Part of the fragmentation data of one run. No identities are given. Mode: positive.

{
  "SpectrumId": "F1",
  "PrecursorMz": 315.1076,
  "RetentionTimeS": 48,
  "mz": [105.033, 106.035, 119.049, 149.058, 150.059, 177.088, 178.096, 183.102, 192.071, 267.056],
  "intensity": [315, 40, 40, 1000, 62, 570, 59, 44, 46, 40]
}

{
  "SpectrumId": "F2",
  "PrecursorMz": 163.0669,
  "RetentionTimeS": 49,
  "mz": [105.031, 106.035, 115.049, 120.081, 123.074, 127.075, 128.059],
  "intensity": [1000, 98, 45, 71, 63, 106, 50]
}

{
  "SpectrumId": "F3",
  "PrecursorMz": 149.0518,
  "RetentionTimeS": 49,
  "mz": [105.031, 106.037, 107.069, 108.050, 128.016, 130.985],
  "intensity": [1000, 75, 75, 83, 91, 79]
}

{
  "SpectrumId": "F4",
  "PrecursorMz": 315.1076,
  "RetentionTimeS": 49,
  "mz": [105.032, 148.982, 149.058, 149.103, 150.061, 150.120, 151.063, 177.088, 178.089, 185.037, 221.186, 267.052, 279.196, 299.140],
  "intensity": [602, 50, 1000, 44, 229, 52, 44, 933, 88, 42, 42, 44, 42, 44]
}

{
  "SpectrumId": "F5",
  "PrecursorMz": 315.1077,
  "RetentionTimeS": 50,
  "mz": [105.031, 149.058, 150.059, 177.089, 313.162],
  "intensity": [313, 1000, 79, 479, 42]
}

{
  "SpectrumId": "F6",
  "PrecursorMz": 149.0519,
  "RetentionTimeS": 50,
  "mz": [85.876, 105.032, 106.035, 117.057, 124.008, 127.051, 131.999, 133.103],
  "intensity": [100, 1000, 191, 117, 109, 139, 235, 100]
}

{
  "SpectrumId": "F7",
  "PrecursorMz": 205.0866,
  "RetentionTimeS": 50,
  "mz": [91.053, 115.054, 116.057, 117.055, 118.063, 119.069, 129.047, 130.061, 132.078, 142.062, 143.071, 144.080, 145.079, 146.058, 147.062, 159.090, 188.069, 189.072, 203.177],
  "intensity": [57, 221, 52, 96, 159, 59, 40, 145, 57, 179, 159, 148, 67, 223, 76, 83, 1000, 126, 46]
}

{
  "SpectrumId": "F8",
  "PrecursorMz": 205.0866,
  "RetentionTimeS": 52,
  "mz": [115.052, 117.055, 118.065, 143.072, 144.079, 146.058, 147.061, 159.090, 188.069, 189.072],
  "intensity": [93, 94, 129, 48, 66, 375, 73, 98, 1000, 121]
}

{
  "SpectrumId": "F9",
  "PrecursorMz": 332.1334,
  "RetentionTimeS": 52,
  "mz": [105.033, 149.058, 150.062],
  "intensity": [209, 1000, 153]
}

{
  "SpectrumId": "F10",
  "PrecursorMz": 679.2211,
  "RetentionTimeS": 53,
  "mz": [337.102, 338.104, 339.103, 365.135, 366.136],
  "intensity": [597, 157, 44, 1000, 226]
}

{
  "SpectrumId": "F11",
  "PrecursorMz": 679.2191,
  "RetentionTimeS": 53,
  "mz": [163.072, 337.102, 338.104, 365.134, 366.135, 367.136],
  "intensity": [51, 411, 149, 1000, 278, 75]
}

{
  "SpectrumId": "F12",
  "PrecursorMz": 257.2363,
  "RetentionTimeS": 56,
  "mz": [97.064, 97.099, 103.071, 105.032, 107.083, 111.109, 117.088, 125.093, 136.122, 141.119, 143.108, 149.057, 159.082, 161.128, 162.060, 163.074, 164.079, 165.022, 168.021, 187.029, 195.108, 195.177, 195.906, 207.095, 207.988, 215.199, 218.994, 219.135, 219.213, 221.180, 228.904, 239.131, 240.129, 241.100, 241.131],
  "intensity": [73, 58, 58, 327, 86, 70, 107, 61, 83, 73, 70, 61, 64, 58, 67, 1000, 73, 64, 61, 67, 67, 61, 67, 70, 70, 64, 64, 67, 76, 61, 58, 61, 58, 61, 55]
}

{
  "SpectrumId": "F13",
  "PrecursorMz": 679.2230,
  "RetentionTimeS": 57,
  "mz": [337.104, 338.107, 365.132, 366.139, 367.137],
  "intensity": [748, 190, 1000, 221, 57]
}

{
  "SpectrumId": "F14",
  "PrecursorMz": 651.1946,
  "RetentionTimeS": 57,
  "mz": [105.030, 153.033, 261.113, 306.157, 307.147, 337.101, 338.103, 339.103, 340.225, 351.118, 353.078, 390.963, 408.029, 557.052],
  "intensity": [75, 46, 151, 49, 63, 1000, 431, 92, 54, 49, 54, 46, 54, 46]
}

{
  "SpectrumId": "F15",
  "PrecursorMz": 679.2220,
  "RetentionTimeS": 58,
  "mz": [105.032, 177.088, 261.098, 305.041, 316.972, 336.076, 337.101, 338.108, 339.094, 345.153, 365.134, 366.139],
  "intensity": [42, 49, 45, 47, 42, 45, 586, 217, 47, 47, 1000, 331]
}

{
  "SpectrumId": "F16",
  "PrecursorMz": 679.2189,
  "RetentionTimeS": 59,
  "mz": [337.102, 338.106, 365.133, 366.137],
  "intensity": [626, 99, 1000, 309]
}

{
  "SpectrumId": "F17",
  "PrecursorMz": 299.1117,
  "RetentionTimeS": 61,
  "mz": [97.093, 101.058, 105.031, 106.032, 113.054, 113.139, 119.083, 133.084, 133.100, 137.124, 141.162, 159.145, 163.079, 169.085, 173.150, 177.089, 178.092, 185.120, 187.169, 204.138, 223.136, 230.100, 239.237, 240.245, 241.161, 257.245, 258.246, 263.201, 266.063, 274.920, 275.253, 280.144, 283.270, 284.014, 297.218],
  "intensity": [71, 71, 110, 90, 55, 61, 68, 68, 81, 74, 74, 97, 74, 61, 71, 1000, 190, 61, 71, 61, 74, 77, 129, 158, 77, 468, 74, 61, 90, 65, 213, 65, 81, 81, 139]
}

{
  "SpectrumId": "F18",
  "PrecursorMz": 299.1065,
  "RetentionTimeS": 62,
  "mz": [101.056, 103.081, 105.005, 105.032, 107.085, 109.102, 117.094, 123.043, 124.048, 134.109, 145.122, 149.135, 151.157, 159.134, 163.071, 177.090, 178.093, 178.996, 181.052, 183.056, 183.145, 195.111, 204.136, 210.116, 225.157, 239.235, 241.148, 242.157, 257.098, 257.245, 258.246, 271.228, 279.143, 279.236, 281.113, 297.223],
  "intensity": [40, 49, 51, 189, 47, 53, 45, 45, 62, 51, 51, 42, 45, 49, 117, 1000, 174, 55, 49, 47, 45, 49, 42, 45, 47, 144, 49, 87, 42, 518, 132, 45, 45, 53, 47, 55]
}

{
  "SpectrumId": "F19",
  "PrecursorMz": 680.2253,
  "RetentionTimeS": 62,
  "mz": [301.103, 337.103, 338.106, 365.133, 366.138, 367.138, 634.080],
  "intensity": [42, 436, 220, 1000, 215, 90, 41]
}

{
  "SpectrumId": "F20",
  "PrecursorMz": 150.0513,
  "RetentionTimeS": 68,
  "mz": [105.032, 106.035, 115.071, 118.044, 121.026, 123.078, 128.014, 130.004, 133.096, 135.096],
  "intensity": [1000, 169, 154, 192, 169, 177, 146, 169, 154, 200]
}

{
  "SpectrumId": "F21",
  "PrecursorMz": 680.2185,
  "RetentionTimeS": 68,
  "mz": [165.035, 209.073, 256.942, 337.100, 338.107, 365.132, 366.133, 367.143],
  "intensity": [47, 45, 48, 661, 155, 1000, 354, 87]
}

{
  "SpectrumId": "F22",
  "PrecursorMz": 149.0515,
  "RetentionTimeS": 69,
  "mz": [101.058, 105.032, 106.037, 107.034, 107.050, 118.059, 126.096, 130.069, 132.009, 134.093, 146.996, 147.069],
  "intensity": [70, 1000, 80, 91, 77, 70, 91, 66, 91, 77, 66, 84]
}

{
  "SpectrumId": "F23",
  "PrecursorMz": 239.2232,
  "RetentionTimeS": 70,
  "mz": [105.031, 106.037, 111.049, 117.090, 123.111, 163.073, 164.077, 166.081, 192.010],
  "intensity": [172, 40, 40, 96, 45, 1000, 106, 88, 40]
}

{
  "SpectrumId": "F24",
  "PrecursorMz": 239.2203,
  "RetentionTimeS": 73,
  "mz": [105.032, 106.037, 107.081, 109.100, 109.115, 116.033, 117.089, 121.061, 121.099, 130.076, 131.087, 138.887, 139.037, 150.000, 151.113, 151.149, 159.117, 163.074, 164.077, 165.094, 166.085, 174.095, 175.116, 181.194, 183.099, 192.117, 197.026, 205.034, 206.114, 212.091, 219.115, 223.129, 237.146, 237.212],
  "intensity": [468, 48, 58, 48, 56, 53, 63, 53, 137, 56, 48, 48, 56, 48, 71, 61, 48, 1000, 142, 53, 48, 61, 58, 51, 48, 48, 53, 53, 48, 56, 61, 53, 48, 40]
}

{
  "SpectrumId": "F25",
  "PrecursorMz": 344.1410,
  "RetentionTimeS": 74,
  "mz": [105.032, 163.073, 164.078],
  "intensity": [439, 1000, 121]
}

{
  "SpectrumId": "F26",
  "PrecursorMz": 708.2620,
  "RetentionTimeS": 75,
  "mz": [221.041, 235.011, 282.956, 301.072, 315.117, 321.103, 327.994, 365.057, 365.134, 366.135, 367.143, 379.092, 492.205, 513.114, 540.098, 558.277, 601.112],
  "intensity": [45, 43, 45, 54, 43, 50, 43, 54, 1000, 233, 120, 59, 43, 43, 54, 45, 43]
}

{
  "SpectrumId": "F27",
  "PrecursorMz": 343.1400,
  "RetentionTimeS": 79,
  "mz": [105.032, 106.037, 163.074, 164.077, 183.098],
  "intensity": [479, 68, 1000, 179, 58]
}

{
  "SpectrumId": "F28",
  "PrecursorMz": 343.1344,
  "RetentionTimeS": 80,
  "mz": [105.032, 163.074, 164.075, 183.098],
  "intensity": [473, 1000, 148, 93]
}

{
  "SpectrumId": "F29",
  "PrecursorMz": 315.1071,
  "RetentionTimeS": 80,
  "mz": [105.032, 106.038, 107.036, 109.103, 124.046, 149.058, 150.060, 163.072, 177.090, 178.093, 183.094, 232.131, 271.270, 273.077, 275.039, 312.317, 313.159],
  "intensity": [758, 45, 51, 49, 41, 1000, 175, 51, 647, 213, 45, 45, 45, 45, 47, 45, 66]
}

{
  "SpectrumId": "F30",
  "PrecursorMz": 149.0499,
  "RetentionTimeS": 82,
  "mz": [95.083, 97.988, 105.032, 106.035, 108.957, 119.047, 130.010, 132.002, 141.093, 147.042],
  "intensity": [61, 84, 1000, 78, 71, 65, 94, 142, 65, 71]
}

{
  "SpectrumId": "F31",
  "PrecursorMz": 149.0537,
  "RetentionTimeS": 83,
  "mz": [104.852, 105.032, 106.033, 109.101, 126.040, 131.999, 147.114],
  "intensity": [86, 1000, 141, 72, 76, 65, 72]
}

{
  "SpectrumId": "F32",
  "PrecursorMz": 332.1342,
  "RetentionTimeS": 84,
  "mz": [105.032, 149.058, 150.061],
  "intensity": [262, 1000, 162]
}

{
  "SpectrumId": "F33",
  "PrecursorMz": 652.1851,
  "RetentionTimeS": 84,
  "mz": [105.028, 109.096, 226.011, 269.113, 337.102, 338.106, 339.111, 365.140],
  "intensity": [44, 44, 44, 46, 1000, 206, 101, 59]
}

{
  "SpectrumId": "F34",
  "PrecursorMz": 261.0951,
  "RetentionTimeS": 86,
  "mz": [95.017, 127.114, 130.059, 132.097, 144.063, 147.117, 155.986, 169.080, 175.059, 177.014, 198.107, 200.060, 207.143, 209.153, 215.032, 235.095, 243.024, 243.167, 243.216],
  "intensity": [453, 528, 623, 1000, 359, 377, 377, 396, 491, 359, 340, 359, 472, 509, 359, 377, 434, 377, 396]
}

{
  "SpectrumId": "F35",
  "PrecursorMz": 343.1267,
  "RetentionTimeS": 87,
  "mz": [105.032, 106.035, 163.074, 164.077, 183.098],
  "intensity": [513, 163, 1000, 130, 63]
}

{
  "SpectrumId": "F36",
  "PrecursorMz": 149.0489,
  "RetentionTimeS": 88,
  "mz": [95.868, 105.009, 105.032, 116.050, 132.002],
  "intensity": [145, 126, 1000, 89, 182]
}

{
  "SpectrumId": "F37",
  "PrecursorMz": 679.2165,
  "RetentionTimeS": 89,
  "mz": [337.103, 338.104, 365.134, 366.135],
  "intensity": [412, 228, 1000, 188]
}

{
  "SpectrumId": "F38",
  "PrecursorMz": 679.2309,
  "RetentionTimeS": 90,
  "mz": [337.101, 338.105, 365.133, 366.135, 367.145],
  "intensity": [452, 124, 1000, 203, 50]
}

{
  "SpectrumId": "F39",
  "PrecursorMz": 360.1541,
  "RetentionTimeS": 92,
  "mz": [105.032, 163.073, 164.078],
  "intensity": [407, 1000, 184]
}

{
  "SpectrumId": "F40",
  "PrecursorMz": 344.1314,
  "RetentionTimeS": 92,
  "mz": [105.031, 106.035, 163.074, 164.076, 327.212],
  "intensity": [452, 64, 1000, 111, 45]
}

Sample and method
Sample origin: Homo sapiens
Mass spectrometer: maXis
Study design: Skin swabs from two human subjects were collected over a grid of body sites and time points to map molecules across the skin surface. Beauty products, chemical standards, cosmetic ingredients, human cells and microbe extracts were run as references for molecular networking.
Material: skin swab
Study: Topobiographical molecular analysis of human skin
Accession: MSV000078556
